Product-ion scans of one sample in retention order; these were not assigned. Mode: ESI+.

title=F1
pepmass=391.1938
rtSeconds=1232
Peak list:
149.0241 : 12, 256.8811 : 8, 280.8668 : 9, 281.8894 : 11, 283.8849 : 11,
284.8744 : 9, 293.8725 : 8, 299.9052 : 10, 310.8588 : 8, 311.8522 : 8,
312.8929 : 9, 313.1919 : 9, 313.3643 : 8, 329.8827 : 10, 330.8867 : 10,
330.9181 : 11, 332.8618 : 17, 333.9629 : 12, 338.8929 : 12, 348.9048 : 9,
352.8642 : 13, 355.8431 : 10, 355.9031 : 8, 356.3758 : 10, 368.8711 : 8,
369.8617 : 8, 374.8102 : 8, 391.1949 : 100

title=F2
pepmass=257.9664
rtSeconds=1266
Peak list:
97.9556 : 9, 107.0943 : 9, 109.9752 : 9, 115.9728 : 8, 116.9284 : 8,
124.9733 : 13, 140.9162 : 11, 158.9246 : 12, 165.0840 : 9, 177.9170 : 9,
182.9476 : 8, 198.9299 : 100, 199.9284 : 15, 200.8916 : 11, 200.9271 : 17,
208.9134 : 10, 212.9120 : 19, 214.9159 : 17, 216.9394 : 56, 217.9384 : 14,
218.9430 : 11, 222.9347 : 13, 230.9299 : 11, 234.9525 : 52, 235.0717 : 9,
238.8972 : 9, 241.9149 : 8, 252.9607 : 10

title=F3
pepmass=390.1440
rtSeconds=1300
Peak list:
98.9753 : 11, 110.9760 : 13, 111.0373 : 16, 138.9671 : 10, 141.0168 : 13,
151.0727 : 14, 152.9832 : 14, 173.0157 : 11, 178.0003 : 10, 193.1176 : 10,
194.1332 : 14, 195.1406 : 13, 196.0111 : 21, 196.9665 : 11, 199.0202 : 100,
213.0771 : 10, 214.0610 : 9, 223.0736 : 20, 262.0771 : 17, 263.0543 : 13,
275.0679 : 60, 284.0713 : 77, 285.0755 : 12, 293.0769 : 39, 294.0810 : 10,
302.0762 : 14, 346.8989 : 11, 364.9008 : 14

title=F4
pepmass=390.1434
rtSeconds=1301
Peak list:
115.0383 : 12, 126.0109 : 13, 135.9890 : 10, 141.0177 : 23, 143.0259 : 11,
151.0739 : 12, 153.0905 : 12, 177.0903 : 10, 178.0025 : 14, 187.0070 : 15,
192.1146 : 11, 194.1276 : 16, 196.0122 : 20, 199.0210 : 76, 214.0700 : 11,
214.9833 : 12, 253.0626 : 13, 263.0508 : 10, 272.0518 : 12, 275.0664 : 56,
284.0731 : 100, 293.0760 : 64, 294.0902 : 10, 321.1045 : 16, 328.8824 : 10,
329.8829 : 11, 364.9048 : 11, 373.0208 : 11

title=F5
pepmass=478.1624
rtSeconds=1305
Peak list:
112.1134 : 12, 192.9908 : 7, 245.0135 : 7, 269.1852 : 6, 287.2007 : 9,
360.2388 : 11, 374.2564 : 8, 374.2892 : 7, 376.9709 : 7, 387.3629 : 6,
398.8644 : 6, 408.6833 : 7, 409.1215 : 8, 410.9572 : 10, 418.1306 : 9,
418.9912 : 9, 419.3582 : 6, 427.9793 : 11, 428.9882 : 9, 434.2896 : 31,
435.2947 : 15, 436.9761 : 7, 437.9430 : 9, 440.9580 : 7, 449.8400 : 6,
457.4490 : 7, 464.9845 : 6, 476.3384 : 100

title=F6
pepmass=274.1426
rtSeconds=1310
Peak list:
159.0650 : 19, 166.9283 : 6, 168.0913 : 9, 172.0801 : 8, 180.9181 : 10,
180.9453 : 7, 194.9119 : 8, 198.9312 : 75, 199.9380 : 8, 212.9145 : 7,
215.8916 : 10, 216.9419 : 100, 217.9365 : 12, 219.9227 : 7, 223.0763 : 15,
228.1355 : 10, 230.9309 : 15, 234.9529 : 94, 235.9537 : 9, 248.9253 : 6,
252.9632 : 12, 256.1362 : 18, 257.9691 : 19, 260.9067 : 6, 266.9559 : 6,
269.9170 : 7, 272.1717 : 6, 274.1418 : 38

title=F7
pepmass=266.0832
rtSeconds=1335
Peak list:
97.9915 : 22, 124.0102 : 16, 128.0473 : 14, 130.0644 : 70, 131.0690 : 23,
132.0818 : 23, 142.0138 : 15, 142.0639 : 20, 144.0802 : 15, 146.0584 : 16,
155.9915 : 12, 159.0907 : 22, 170.9643 : 13, 185.0485 : 11, 188.0686 : 58,
189.0728 : 15, 205.0964 : 44, 212.0401 : 34, 223.0136 : 11, 225.9057 : 13,
230.0424 : 23, 234.0454 : 13, 241.0634 : 100, 242.0657 : 29, 245.1029 : 11,
248.9877 : 15, 259.0764 : 39, 266.0820 : 30

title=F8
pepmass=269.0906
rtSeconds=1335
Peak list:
130.0655 : 13, 131.0687 : 6, 143.9499 : 3, 159.0941 : 5, 170.0594 : 6,
170.9645 : 3, 180.9508 : 3, 181.0748 : 3, 189.0798 : 3, 194.9066 : 3,
195.0770 : 3, 212.0352 : 4, 212.9136 : 5, 213.0365 : 4, 230.8890 : 3,
230.9304 : 3, 232.8592 : 4, 232.9244 : 3, 242.0697 : 5, 243.0780 : 4,
248.0850 : 3, 248.9536 : 3, 257.9940 : 3, 258.9959 : 4, 259.0742 : 5,
261.8126 : 3, 266.9987 : 6, 269.0902 : 100

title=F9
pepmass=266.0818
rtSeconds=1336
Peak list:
97.9888 : 21, 109.9959 : 10, 118.0704 : 12, 124.0040 : 19, 130.0654 : 100,
131.0719 : 24, 132.0790 : 22, 142.0121 : 16, 144.0801 : 12, 146.0620 : 19,
159.0906 : 35, 170.0578 : 12, 180.9456 : 11, 182.0319 : 15, 188.0698 : 28,
189.0731 : 11, 205.0952 : 18, 212.0389 : 14, 215.0421 : 13, 230.0511 : 27,
237.0643 : 14, 241.0630 : 65, 245.0749 : 14, 247.1097 : 12, 248.0630 : 10,
259.0726 : 17, 260.0809 : 12, 266.0837 : 15

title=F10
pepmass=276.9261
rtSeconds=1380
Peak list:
178.9368 : 7, 180.9535 : 12, 182.9426 : 6, 183.9685 : 8, 194.9121 : 7,
198.9298 : 71, 199.9275 : 10, 200.9252 : 17, 206.8868 : 8, 208.9370 : 6,
212.9187 : 10, 216.9406 : 100, 217.9413 : 16, 218.9067 : 6, 218.9454 : 11,
230.9231 : 19, 234.9521 : 60, 235.9502 : 12, 236.9503 : 23, 241.9571 : 11,
242.9984 : 7, 248.8877 : 7, 252.8235 : 7, 252.9624 : 26, 253.9234 : 13,
256.8986 : 7, 257.9664 : 35, 260.9067 : 11

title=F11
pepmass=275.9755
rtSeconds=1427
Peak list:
134.9442 : 8, 162.9340 : 9, 171.9362 : 7, 179.9994 : 8, 180.9487 : 28,
192.9441 : 7, 194.9078 : 14, 198.9317 : 71, 199.9278 : 15, 200.9329 : 12,
201.9141 : 8, 202.9001 : 8, 212.9230 : 14, 213.9229 : 9, 214.0712 : 9,
216.9404 : 98, 217.9438 : 14, 218.9363 : 7, 228.9430 : 8, 234.9522 : 100,
236.9508 : 10, 239.9562 : 12, 241.9614 : 7, 252.9606 : 11, 257.9666 : 19,
259.9707 : 9, 264.9143 : 7, 270.9482 : 9

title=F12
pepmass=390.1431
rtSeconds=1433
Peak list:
98.9943 : 15, 110.9755 : 14, 149.0992 : 14, 152.9815 : 22, 181.0066 : 14,
193.1205 : 14, 194.1278 : 30, 196.0096 : 20, 199.0220 : 100, 205.0630 : 21,
214.1151 : 17, 214.9853 : 28, 217.1207 : 25, 223.0769 : 24, 233.0845 : 19,
269.0685 : 15, 272.0737 : 18, 275.0659 : 35, 284.0736 : 73, 293.0805 : 48,
295.0739 : 15, 302.1270 : 20, 328.8917 : 16, 330.8922 : 14, 346.9080 : 19,
350.8652 : 16, 359.0103 : 17, 390.1414 : 14

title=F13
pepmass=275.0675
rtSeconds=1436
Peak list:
144.9624 : 9, 162.9268 : 13, 162.9370 : 10, 180.9446 : 13, 192.0611 : 8,
194.0306 : 8, 195.9090 : 8, 198.9312 : 56, 199.9330 : 18, 200.9252 : 15,
205.0625 : 13, 212.9212 : 9, 214.0667 : 29, 214.9173 : 15, 215.8897 : 11,
216.9399 : 100, 217.9421 : 9, 218.9470 : 12, 223.0696 : 22, 234.9530 : 80,
235.9471 : 10, 236.9510 : 14, 239.9596 : 13, 251.0939 : 12, 252.9624 : 16,
257.9702 : 21, 258.9673 : 10, 272.9049 : 9

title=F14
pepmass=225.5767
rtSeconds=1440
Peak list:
110.9723 : 8, 138.9713 : 11, 145.9519 : 11, 148.9733 : 11, 149.0915 : 17,
152.9884 : 8, 156.9768 : 9, 163.1050 : 10, 166.9584 : 20, 167.9544 : 8,
170.9965 : 13, 172.0472 : 8, 173.0261 : 9, 173.9307 : 12, 174.0612 : 12,
175.0551 : 12, 176.0626 : 15, 183.0659 : 12, 184.9681 : 16, 198.9973 : 12,
205.0627 : 17, 206.0637 : 11, 213.9282 : 12, 214.0667 : 100, 215.0804 : 15,
216.0737 : 8, 217.0542 : 12, 223.0750 : 43

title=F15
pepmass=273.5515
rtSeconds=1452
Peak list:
133.1137 : 6, 134.9461 : 6, 156.9292 : 6, 173.9224 : 6, 176.8949 : 9,
180.9155 : 7, 180.9456 : 6, 194.9125 : 6, 198.9301 : 100, 199.9305 : 7,
212.9324 : 6, 214.9189 : 8, 214.9913 : 11, 215.8878 : 21, 216.9414 : 68,
224.8991 : 6, 232.0911 : 6, 234.9127 : 9, 234.9513 : 96, 239.9617 : 6,
242.8961 : 6, 242.9178 : 7, 244.9360 : 6, 252.9519 : 8, 257.9675 : 25,
260.9080 : 14, 262.9163 : 8, 269.9204 : 8

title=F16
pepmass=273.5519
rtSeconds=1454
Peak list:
137.0136 : 8, 160.0419 : 10, 180.9541 : 13, 185.9204 : 8, 193.9450 : 8,
196.9700 : 8, 198.9324 : 60, 200.9057 : 9, 203.9208 : 8, 204.9526 : 8,
214.9173 : 13, 216.9406 : 80, 223.9470 : 8, 230.0542 : 8, 230.9258 : 13,
234.9535 : 100, 235.8832 : 8, 235.9582 : 14, 239.9566 : 15, 242.8992 : 12,
243.9445 : 9, 247.2938 : 9, 251.9205 : 8, 252.9602 : 24, 253.9184 : 9,
255.9531 : 9, 257.9677 : 24, 262.9175 : 10

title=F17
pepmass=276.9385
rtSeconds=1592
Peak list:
144.9104 : 5, 162.9369 : 5, 176.9187 : 7, 180.9435 : 14, 198.9305 : 66,
199.9331 : 10, 200.9291 : 8, 210.9182 : 7, 216.9397 : 48, 217.9371 : 5,
218.9426 : 7, 219.9664 : 6, 230.9285 : 5, 231.9094 : 6, 234.9095 : 5,
234.9525 : 100, 235.9536 : 9, 236.8766 : 6, 236.9520 : 11, 239.9556 : 11,
242.9240 : 6, 252.9401 : 5, 252.9688 : 23, 257.9717 : 31, 258.9323 : 12,
258.9642 : 8, 260.9163 : 8, 261.9324 : 8

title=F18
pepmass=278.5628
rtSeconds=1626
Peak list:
134.9442 : 19, 166.9306 : 8, 175.8971 : 11, 175.9630 : 9, 188.9747 : 9,
198.9329 : 65, 199.0436 : 12, 199.9308 : 16, 200.9322 : 13, 201.9189 : 9,
203.9438 : 9, 206.9301 : 13, 213.9194 : 13, 214.8903 : 8, 216.9402 : 84,
217.9398 : 10, 218.9345 : 11, 219.9370 : 10, 223.9652 : 8, 227.9187 : 8,
234.9512 : 100, 235.9542 : 21, 236.9520 : 27, 252.9078 : 13, 257.9682 : 20,
260.8846 : 9, 261.9152 : 10, 264.9042 : 8

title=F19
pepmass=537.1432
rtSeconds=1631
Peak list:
143.0869 : 7, 160.0444 : 8, 162.0561 : 5, 165.0621 : 47, 171.0586 : 14,
181.0332 : 5, 182.0244 : 33, 183.0255 : 4, 239.0420 : 14, 240.0518 : 4,
270.0797 : 8, 296.0703 : 9, 307.0952 : 5, 314.0848 : 3, 326.1032 : 5,
336.1071 : 5, 340.0690 : 6, 350.0953 : 9, 356.4268 : 3, 358.0776 : 7,
370.0790 : 4, 384.3247 : 3, 387.0907 : 4, 398.0762 : 100, 398.1485 : 4,
399.0847 : 22, 466.0883 : 4, 498.5045 : 5

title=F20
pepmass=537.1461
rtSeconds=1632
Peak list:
143.0819 : 13, 160.0401 : 7, 162.0549 : 21, 165.0643 : 26, 171.0597 : 16,
174.0523 : 8, 182.0230 : 34, 183.0247 : 4, 218.0579 : 3, 239.0414 : 20,
242.0663 : 6, 270.0803 : 8, 279.0579 : 4, 292.0938 : 4, 296.0695 : 4,
297.0729 : 4, 300.0709 : 4, 340.0710 : 4, 350.0983 : 11, 351.1198 : 4,
358.0659 : 3, 359.0753 : 4, 387.0920 : 4, 390.0048 : 4, 398.0791 : 100,
399.0824 : 10, 415.1176 : 3, 428.2311 : 4

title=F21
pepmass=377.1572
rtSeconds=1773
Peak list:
130.0145 : 10, 142.9948 : 7, 162.9943 : 6, 174.0150 : 7, 180.9202 : 8,
181.0154 : 10, 182.0155 : 9, 199.0176 : 100, 206.0692 : 7, 221.9546 : 8,
239.9886 : 8, 305.8384 : 9, 307.8544 : 6, 309.8882 : 9, 319.3801 : 9,
320.8863 : 7, 321.8738 : 7, 329.8771 : 13, 334.9084 : 7, 348.8547 : 6,
350.8748 : 6, 353.8711 : 8, 354.8905 : 11, 356.8690 : 9, 360.8688 : 7,
362.8770 : 8, 373.8925 : 8, 377.1527 : 56

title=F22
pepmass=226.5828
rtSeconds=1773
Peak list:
110.9724 : 8, 132.9528 : 8, 135.0008 : 8, 135.0833 : 13, 138.9559 : 10,
139.0054 : 8, 144.9846 : 14, 156.9780 : 14, 159.0820 : 9, 163.1173 : 12,
164.9204 : 10, 166.9638 : 17, 167.0511 : 8, 173.9978 : 9, 175.0693 : 8,
176.0573 : 8, 182.9335 : 9, 183.0604 : 9, 184.9730 : 21, 197.0626 : 49,
200.9531 : 8, 206.0698 : 39, 207.9847 : 14, 208.0316 : 8, 210.9175 : 8,
215.0748 : 100, 216.0828 : 9, 217.0552 : 12

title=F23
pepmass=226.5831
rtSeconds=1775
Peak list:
94.0308 : 5, 98.9758 : 5, 107.0513 : 5, 108.9628 : 6, 110.9754 : 6,
122.0699 : 6, 131.0436 : 8, 135.0751 : 6, 138.9641 : 5, 148.0915 : 4,
149.0929 : 6, 159.9745 : 5, 160.0629 : 5, 163.1114 : 12, 164.0484 : 5,
166.9563 : 10, 184.0734 : 7, 184.9709 : 12, 187.1095 : 7, 192.0804 : 4,
196.9408 : 6, 197.0639 : 31, 206.0703 : 36, 215.0750 : 100, 216.0727 : 8,
217.0940 : 11, 219.0119 : 4, 223.0522 : 5

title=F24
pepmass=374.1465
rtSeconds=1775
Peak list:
110.9755 : 21, 124.9897 : 11, 126.9705 : 16, 137.0969 : 13, 141.0156 : 12,
152.9880 : 13, 170.9943 : 18, 174.9987 : 11, 175.0749 : 11, 181.0155 : 12,
187.0045 : 25, 196.0128 : 21, 196.9749 : 13, 199.0210 : 86, 215.0740 : 24,
239.0792 : 12, 254.0771 : 13, 263.0806 : 11, 264.0793 : 11, 267.0695 : 37,
276.0763 : 100, 277.1088 : 17, 285.0802 : 47, 286.0904 : 11, 287.0974 : 11,
305.1074 : 14, 336.8727 : 13, 342.0161 : 14

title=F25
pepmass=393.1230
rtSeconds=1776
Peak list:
110.9722 : 13, 137.0928 : 14, 141.0164 : 14, 158.9973 : 14, 159.0214 : 14,
160.0106 : 14, 163.1089 : 14, 170.9956 : 22, 186.9895 : 14, 187.0086 : 13,
196.0097 : 13, 197.0622 : 12, 205.0220 : 12, 212.9150 : 13, 214.9839 : 12,
215.0721 : 17, 258.0661 : 15, 267.0714 : 38, 276.0765 : 90, 282.9220 : 14,
285.0839 : 100, 291.9365 : 14, 294.0861 : 16, 303.0365 : 14, 334.0091 : 11,
365.1375 : 15, 374.1453 : 22, 393.1174 : 18

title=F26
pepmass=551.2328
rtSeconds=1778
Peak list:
115.0388 : 6, 137.0953 : 4, 141.0169 : 4, 172.9791 : 5, 178.0022 : 6,
187.0100 : 5, 196.0126 : 5, 196.9730 : 4, 197.0629 : 14, 206.0721 : 13,
214.9857 : 5, 215.0762 : 8, 264.0766 : 6, 267.0712 : 15, 275.0250 : 6,
276.0769 : 21, 284.0311 : 6, 285.0812 : 100, 286.0845 : 8, 287.0863 : 5,
294.0867 : 12, 347.1189 : 4, 356.1368 : 4, 365.1478 : 8, 373.0948 : 7,
374.1497 : 40, 375.1454 : 5, 393.1228 : 5

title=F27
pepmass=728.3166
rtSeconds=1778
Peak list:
137.0937 : 7, 141.0198 : 8, 187.0097 : 14, 191.1498 : 7, 196.0121 : 16,
197.0634 : 6, 199.0228 : 54, 206.0736 : 8, 215.0736 : 9, 264.0792 : 9,
267.0702 : 23, 276.0763 : 44, 285.0800 : 56, 294.0880 : 8, 365.1357 : 6,
373.0977 : 30, 374.1506 : 100, 375.1492 : 22, 375.6528 : 8, 376.1450 : 9,
377.1570 : 76, 378.1562 : 11, 393.1200 : 8, 462.1669 : 36, 462.6631 : 13,
463.1620 : 6, 551.2248 : 10, 551.7415 : 6

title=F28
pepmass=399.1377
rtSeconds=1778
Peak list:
116.9930 : 14, 154.9753 : 8, 178.9860 : 13, 188.0191 : 9, 221.0005 : 19,
223.1101 : 11, 252.9216 : 8, 260.9260 : 8, 282.9321 : 8, 287.0924 : 7,
291.9341 : 7, 293.0716 : 6, 302.1789 : 8, 313.0503 : 8, 322.0270 : 8,
322.0627 : 8, 338.8441 : 5, 351.1337 : 8, 356.8891 : 8, 357.8625 : 8,
363.0182 : 9, 377.9061 : 9, 393.1326 : 11, 399.1388 : 100

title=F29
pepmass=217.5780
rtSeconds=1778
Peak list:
98.9743 : 16, 107.0491 : 12, 108.9637 : 11, 110.9749 : 42, 126.9686 : 16,
128.9855 : 13, 135.0838 : 14, 136.9369 : 11, 136.9897 : 14, 159.0768 : 10,
162.0622 : 12, 163.1091 : 33, 167.0554 : 16, 169.0737 : 10, 176.0635 : 10,
177.1209 : 12, 178.1380 : 11, 178.9341 : 10, 188.0616 : 12, 189.0800 : 10,
191.1451 : 11, 192.0744 : 15, 197.0643 : 32, 198.9979 : 11, 200.9762 : 10,
201.1309 : 13, 206.0717 : 58, 215.0750 : 100

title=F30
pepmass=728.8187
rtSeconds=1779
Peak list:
115.0390 : 3, 141.0198 : 6, 181.0107 : 5, 187.0080 : 11, 196.0123 : 9,
197.0633 : 4, 199.0213 : 28, 206.0714 : 12, 215.0746 : 6, 254.0812 : 4,
264.0754 : 9, 267.0708 : 16, 276.0749 : 33, 285.0815 : 49, 294.0859 : 4,
373.0960 : 20, 374.1489 : 100, 374.6516 : 42, 375.1081 : 4, 375.1522 : 13,
377.1565 : 74, 378.1586 : 9, 393.1210 : 8, 462.1666 : 10, 462.6671 : 12,
463.1735 : 4, 551.2348 : 5, 551.7377 : 4

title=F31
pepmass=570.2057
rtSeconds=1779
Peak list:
145.9765 : 11, 152.9785 : 13, 166.9950 : 10, 172.9888 : 9, 181.9988 : 11,
182.0428 : 9, 191.1403 : 11, 206.9868 : 10, 207.0326 : 17, 214.9851 : 25,
218.0334 : 13, 232.9924 : 11, 264.0560 : 14, 271.0492 : 13, 295.0476 : 11,
313.0591 : 17, 383.0583 : 15, 384.1089 : 11, 392.0708 : 13, 393.0641 : 12,
393.1241 : 54, 393.2111 : 9, 394.1285 : 15, 395.1088 : 11, 402.1267 : 100,
403.1281 : 25, 404.1249 : 14, 481.1380 : 22

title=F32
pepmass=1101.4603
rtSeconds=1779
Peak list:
214.9877 : 15, 275.0034 : 16, 303.0049 : 11, 313.0600 : 12, 330.9951 : 40,
384.1158 : 11, 391.0225 : 39, 392.0263 : 13, 393.1231 : 54, 395.1175 : 13,
399.1321 : 15, 402.1238 : 34, 403.1345 : 10, 411.1341 : 12, 439.1189 : 10,
453.1467 : 15, 479.1204 : 19, 481.1360 : 24, 509.1269 : 12, 551.1412 : 34,
569.1519 : 48, 570.1494 : 21, 570.2121 : 30, 570.7067 : 16, 747.2919 : 100,
747.7886 : 21, 748.2903 : 53, 1101.4714 : 19

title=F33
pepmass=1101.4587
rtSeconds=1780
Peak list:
214.9921 : 17, 232.9879 : 11, 275.0075 : 25, 287.0000 : 10, 311.0079 : 10,
330.9957 : 33, 332.0008 : 13, 349.0077 : 20, 391.0201 : 29, 392.0176 : 10,
393.1249 : 68, 394.1137 : 15, 402.1293 : 75, 411.1315 : 25, 453.1451 : 10,
462.1826 : 11, 479.1237 : 18, 481.1378 : 14, 509.1264 : 17, 551.1447 : 29,
552.1482 : 14, 569.1547 : 58, 570.1495 : 13, 570.1944 : 17, 747.2922 : 100,
747.7903 : 30, 748.2940 : 50, 749.3078 : 18

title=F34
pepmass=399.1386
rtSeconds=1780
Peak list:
104.9918 : 8, 107.0477 : 6, 132.9854 : 6, 161.0927 : 7, 191.0075 : 7,
201.9835 : 7, 207.0240 : 6, 208.0694 : 7, 215.0261 : 7, 221.0114 : 5,
223.0990 : 5, 230.9309 : 5, 236.9131 : 8, 247.9066 : 8, 263.0044 : 7,
278.0729 : 15, 288.0982 : 8, 311.0098 : 8, 311.9044 : 7, 314.8443 : 6,
319.0618 : 7, 350.8626 : 6, 351.1432 : 6, 366.8765 : 8, 378.9268 : 7,
388.8312 : 5, 393.1362 : 8, 399.1373 : 100

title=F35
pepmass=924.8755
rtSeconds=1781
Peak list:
179.1523 : 3, 183.9927 : 3, 273.0677 : 3, 313.0582 : 10, 341.1099 : 3,
350.1294 : 5, 384.1249 : 4, 393.1235 : 17, 394.1135 : 11, 395.0740 : 3,
395.1194 : 4, 402.1263 : 37, 403.1281 : 5, 457.5173 : 3, 489.1341 : 3,
570.2072 : 20, 570.7061 : 17, 571.2076 : 10, 629.5615 : 3, 747.2936 : 18,
747.7927 : 12, 748.3176 : 6, 748.7650 : 4, 748.8076 : 4, 883.9169 : 3,
922.0055 : 100, 922.1655 : 4, 923.0117 : 31

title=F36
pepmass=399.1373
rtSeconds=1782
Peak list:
110.9741 : 11, 115.0359 : 7, 116.9938 : 12, 128.9823 : 8, 145.9992 : 8,
151.0091 : 8, 164.0385 : 7, 167.0440 : 7, 173.0009 : 7, 188.9881 : 7,
200.9594 : 8, 201.0637 : 8, 203.9181 : 8, 211.0800 : 8, 221.9352 : 8,
223.1039 : 16, 223.9918 : 8, 229.9097 : 7, 233.0371 : 11, 249.0289 : 7,
261.0142 : 9, 286.0640 : 8, 300.9810 : 9, 343.6664 : 7, 371.9780 : 10,
396.9378 : 8, 397.1065 : 8, 399.1404 : 100

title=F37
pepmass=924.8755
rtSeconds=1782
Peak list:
180.1435 : 2, 264.0447 : 2, 273.0515 : 2, 304.0617 : 2, 322.0590 : 3,
372.1199 : 3, 381.1013 : 3, 384.1128 : 3, 393.1216 : 11, 394.1256 : 3,
395.1100 : 2, 402.1294 : 15, 411.1334 : 2, 475.1401 : 2, 481.1364 : 6,
497.9500 : 2, 570.2096 : 10, 570.7032 : 8, 571.2194 : 3, 571.7015 : 3,
658.7031 : 3, 747.2928 : 10, 747.8028 : 6, 748.2918 : 6, 748.7918 : 5,
922.0121 : 100, 923.0200 : 26, 923.1597 : 4

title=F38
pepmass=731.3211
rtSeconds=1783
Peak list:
141.0173 : 10, 165.9996 : 6, 181.0101 : 7, 196.0144 : 5, 196.9764 : 5,
197.0639 : 7, 199.0199 : 33, 206.0697 : 7, 214.9870 : 10, 215.0721 : 6,
264.0754 : 7, 276.0792 : 19, 284.0287 : 7, 285.0821 : 61, 294.0889 : 9,
319.1371 : 7, 365.1454 : 7, 373.0977 : 13, 374.1492 : 83, 374.6514 : 63,
375.1515 : 11, 377.1569 : 100, 378.1598 : 26, 379.1667 : 10, 393.1213 : 6,
411.1314 : 6, 462.1671 : 7, 462.6672 : 7

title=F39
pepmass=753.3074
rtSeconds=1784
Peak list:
148.9783 : 7, 178.9739 : 10, 280.0168 : 8, 309.0530 : 7, 335.2527 : 9,
357.0804 : 9, 372.0945 : 5, 379.7370 : 7, 386.4637 : 8, 390.0323 : 8,
395.1231 : 5, 399.1401 : 100, 400.1483 : 29, 401.1338 : 11, 415.3823 : 7,
442.8724 : 8, 453.7957 : 8, 482.6529 : 7, 489.1369 : 8, 512.8796 : 6,
638.1604 : 7, 655.0734 : 9, 662.1055 : 8, 684.6489 : 8, 737.1317 : 8

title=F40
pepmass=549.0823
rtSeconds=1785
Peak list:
101.0668 : 7, 115.0353 : 8, 137.0949 : 7, 141.0182 : 21, 147.0092 : 6,
170.9993 : 8, 174.0627 : 10, 175.0042 : 12, 186.9918 : 7, 196.0124 : 8,
197.0700 : 15, 206.0658 : 14, 233.0021 : 7, 247.0609 : 7, 264.0786 : 12,
267.0710 : 11, 276.0757 : 48, 284.0288 : 9, 285.0796 : 100, 286.0846 : 12,
287.0776 : 9, 294.0787 : 13, 305.1014 : 7, 365.1442 : 15, 373.1015 : 8,
374.1488 : 34, 393.1178 : 7, 411.1288 : 13

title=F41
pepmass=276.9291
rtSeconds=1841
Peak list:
134.9398 : 10, 136.9446 : 9, 155.9223 : 8, 180.9469 : 16, 194.9293 : 8,
198.9322 : 40, 198.9705 : 14, 199.9255 : 9, 200.9305 : 12, 211.0136 : 8,
214.9477 : 10, 215.8978 : 10, 216.9383 : 81, 217.9442 : 12, 218.9386 : 9,
221.9372 : 8, 223.8937 : 8, 224.0186 : 9, 230.9344 : 9, 234.9519 : 100,
235.9529 : 18, 239.9420 : 10, 242.2677 : 8, 252.9217 : 12, 253.9593 : 12,
257.0868 : 9, 257.9717 : 27, 262.9113 : 9

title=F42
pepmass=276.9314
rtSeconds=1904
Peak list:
142.9453 : 8, 152.9494 : 7, 162.9287 : 9, 180.9473 : 17, 194.9085 : 8,
198.9288 : 66, 198.9588 : 23, 202.9312 : 8, 205.9186 : 7, 210.9037 : 7,
212.9190 : 10, 216.9422 : 100, 217.9458 : 18, 218.9395 : 7, 220.9050 : 10,
230.9448 : 7, 234.9540 : 69, 235.9467 : 9, 235.9748 : 13, 236.9566 : 10,
239.9619 : 11, 244.9235 : 8, 250.9052 : 9, 251.9048 : 7, 252.9247 : 12,
252.9633 : 20, 257.9746 : 35, 258.9644 : 9

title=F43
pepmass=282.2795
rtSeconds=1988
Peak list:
146.9954 : 7, 176.9041 : 8, 176.9453 : 8, 193.9454 : 7, 194.9244 : 8,
198.9314 : 9, 202.9539 : 8, 206.8803 : 9, 206.9344 : 8, 209.9176 : 8,
215.8894 : 7, 216.8884 : 13, 224.8902 : 8, 224.9390 : 8, 233.8979 : 14,
236.8972 : 6, 242.9036 : 7, 243.8640 : 7, 245.9266 : 8, 249.9019 : 12,
251.9114 : 12, 252.2771 : 7, 260.9142 : 26, 264.2700 : 15, 269.9234 : 6,
270.9139 : 7, 272.9308 : 9, 282.2806 : 100

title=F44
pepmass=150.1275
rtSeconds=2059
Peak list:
45.0594 : 3, 91.0506 : 5, 93.0695 : 5, 102.8880 : 3, 106.0685 : 3,
107.0696 : 3, 110.9736 : 3, 116.9285 : 6, 119.0794 : 4, 120.0827 : 14,
121.0861 : 3, 122.0921 : 3, 130.0089 : 6, 130.9686 : 3, 132.0789 : 2,
134.0977 : 26, 134.9442 : 5, 134.9702 : 3, 135.1044 : 100, 136.1079 : 12,
136.9763 : 3, 150.1284 : 76

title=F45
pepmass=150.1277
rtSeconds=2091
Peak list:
88.9576 : 3, 106.0601 : 2, 106.9611 : 3, 107.0721 : 5, 110.0060 : 3,
110.9780 : 3, 116.9297 : 5, 118.0691 : 3, 120.0786 : 6, 121.0894 : 2,
122.0854 : 2, 133.0910 : 2, 134.0967 : 34, 134.9400 : 4, 135.1040 : 100,
136.1055 : 11, 137.1125 : 4, 147.9631 : 3, 150.1268 : 79

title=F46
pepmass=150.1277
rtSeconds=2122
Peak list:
85.9976 : 4, 88.9540 : 4, 106.0700 : 5, 106.9605 : 4, 107.0747 : 6,
108.0828 : 3, 110.0069 : 6, 110.9760 : 6, 115.0507 : 3, 116.9288 : 3,
120.0812 : 13, 121.0879 : 6, 121.1149 : 4, 132.9165 : 4, 134.0969 : 23,
135.1048 : 100, 136.1073 : 16, 137.1138 : 3, 150.1279 : 96

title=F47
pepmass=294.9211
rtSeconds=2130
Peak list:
158.1890 : 42, 170.9316 : 20, 186.2187 : 22, 196.8737 : 30, 204.8810 : 30,
214.9147 : 100, 218.8940 : 30, 230.9287 : 20, 232.9308 : 77, 251.9114 : 28,
254.9199 : 35, 260.9153 : 29, 262.9121 : 23, 264.1660 : 32, 269.9049 : 29,
270.9262 : 31, 278.9362 : 34, 281.9091 : 37, 281.9858 : 30, 287.9344 : 27,
290.9426 : 30

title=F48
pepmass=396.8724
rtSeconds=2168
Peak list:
144.0991 : 38, 180.9581 : 35, 208.1841 : 36, 243.9009 : 33, 257.2431 : 25,
283.8991 : 38, 294.8750 : 24, 309.9064 : 33, 311.8729 : 30, 313.2072 : 37,
314.8678 : 35, 318.8595 : 25, 319.1935 : 100, 319.9112 : 36, 320.1949 : 25,
321.2033 : 31, 321.2526 : 29, 321.8413 : 31, 332.8347 : 34, 337.2086 : 57,
337.3782 : 36, 341.2789 : 32, 348.8805 : 35, 350.1830 : 34, 357.1744 : 35,
358.8747 : 32, 360.8608 : 25, 380.8293 : 31

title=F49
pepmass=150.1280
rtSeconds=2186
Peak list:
58.9556 : 3, 72.8823 : 3, 105.8655 : 4, 107.0760 : 3, 108.0741 : 2,
116.9289 : 9, 117.0663 : 3, 120.0791 : 8, 121.0857 : 6, 133.1779 : 3,
134.0963 : 36, 134.9465 : 5, 135.1039 : 100, 136.1075 : 16, 150.1277 : 93

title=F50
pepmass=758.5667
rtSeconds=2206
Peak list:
93.1289 : 7, 146.9779 : 12, 184.0718 : 100, 185.0767 : 6, 618.0912 : 9,
630.6761 : 7, 664.7268 : 7, 692.3113 : 7, 731.6039 : 8, 758.5781 : 36

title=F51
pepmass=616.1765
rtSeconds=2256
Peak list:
431.1797 : 6, 496.1491 : 5, 498.1480 : 14, 532.7492 : 6, 534.2839 : 8,
543.1424 : 5, 555.1894 : 10, 556.1725 : 6, 557.1628 : 58, 558.1647 : 28,
558.3685 : 6, 559.1703 : 13, 614.1765 : 9, 616.1718 : 100

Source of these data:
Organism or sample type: Homo sapiens
Acquired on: maXis
Study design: Metabolomics of human cystic fibrosis lung tissue samples analysed by mass spectrometry.
Clinical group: cystic fibrosis
Method: maXis instrument
Material: lung tissue
Dataset: CysticFibrosis LungTissue
Repository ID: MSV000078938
